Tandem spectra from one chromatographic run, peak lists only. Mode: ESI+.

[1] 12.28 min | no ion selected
{"mz_values": [517.9],
 "intensity_values": [100]}

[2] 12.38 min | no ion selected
{"mz_values": [481.7],
 "intensity_values": [100]}

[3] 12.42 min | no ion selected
{"mz_values": [409.4,438.3],
 "intensity_values": [100,100]}

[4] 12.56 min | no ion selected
{"mz_values": [517.7],
 "intensity_values": [100]}

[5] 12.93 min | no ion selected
{"mz_values": [499.4],
 "intensity_values": [100]}

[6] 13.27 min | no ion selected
{"mz_values": [601.7],
 "intensity_values": [100]}

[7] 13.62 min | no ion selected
{"mz_values": [413.0],
 "intensity_values": [100]}

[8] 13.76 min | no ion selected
{"mz_values": [688.2],
 "intensity_values": [100]}

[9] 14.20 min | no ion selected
{"mz_values": [585.7],
 "intensity_values": [100]}

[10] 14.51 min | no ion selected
{"mz_values": [464.2],
 "intensity_values": [100]}

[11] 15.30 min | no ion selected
{"mz_values": [572.2],
 "intensity_values": [100]}

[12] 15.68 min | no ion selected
{"mz_values": [400.8],
 "intensity_values": [100]}

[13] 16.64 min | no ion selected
{"mz_values": [409.4],
 "intensity_values": [100]}

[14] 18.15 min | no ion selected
{"mz_values": [524.8],
 "intensity_values": [100]}

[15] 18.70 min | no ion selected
{"mz_values": [409.4],
 "intensity_values": [100]}

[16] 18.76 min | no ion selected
{"mz_values": [408.9],
 "intensity_values": [100]}

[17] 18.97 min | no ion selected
{"mz_values": [472.3],
 "intensity_values": [100]}

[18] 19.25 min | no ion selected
{"mz_values": [565.1,624.2],
 "intensity_values": [100,100]}

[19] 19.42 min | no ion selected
{"mz_values": [505.4],
 "intensity_values": [100]}

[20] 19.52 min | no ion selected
{"mz_values": [408.9],
 "intensity_values": [100]}

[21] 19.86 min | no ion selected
{"mz_values": [658.7],
 "intensity_values": [100]}

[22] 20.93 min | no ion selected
{"mz_values": [437.9],
 "intensity_values": [100]}

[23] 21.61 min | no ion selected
{"mz_values": [1060.6],
 "intensity_values": [100]}

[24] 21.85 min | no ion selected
{"mz_values": [499.6],
 "intensity_values": [100]}

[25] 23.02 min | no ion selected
{"mz_values": [520.5],
 "intensity_values": [100]}

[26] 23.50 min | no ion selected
{"mz_values": [557.7],
 "intensity_values": [100]}

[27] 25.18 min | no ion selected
{"mz_values": [439.0],
 "intensity_values": [100]}

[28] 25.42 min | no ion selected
{"mz_values": [679.7],
 "intensity_values": [100]}

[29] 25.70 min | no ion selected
{"mz_values": [466.5],
 "intensity_values": [100]}

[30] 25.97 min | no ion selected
{"mz_values": [454.5],
 "intensity_values": [100]}

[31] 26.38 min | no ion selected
{"mz_values": [454.2],
 "intensity_values": [100]}

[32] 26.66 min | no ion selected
{"mz_values": [455.9,495.4,600.7],
 "intensity_values": [100,100,100]}

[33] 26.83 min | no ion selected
{"mz_values": [684.8],
 "intensity_values": [100]}

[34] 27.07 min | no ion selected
{"mz_values": [400.8,939.5],
 "intensity_values": [100,100]}

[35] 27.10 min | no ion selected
{"mz_values": [620.5],
 "intensity_values": [100]}

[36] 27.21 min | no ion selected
{"mz_values": [510.6],
 "intensity_values": [100]}

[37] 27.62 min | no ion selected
{"mz_values": [454.1,673.9],
 "intensity_values": [100,100]}

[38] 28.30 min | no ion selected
{"mz_values": [400.4,454.2],
 "intensity_values": [50,100]}

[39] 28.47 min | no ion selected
{"mz_values": [561.6],
 "intensity_values": [100]}

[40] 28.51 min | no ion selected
{"mz_values": [814.7],
 "intensity_values": [100]}

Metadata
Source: Homo sapiens
MS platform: ABI Sciex 4000 QTrap
Material: cultured human fibroblasts
Method: reversed phase, PE detection
Sample: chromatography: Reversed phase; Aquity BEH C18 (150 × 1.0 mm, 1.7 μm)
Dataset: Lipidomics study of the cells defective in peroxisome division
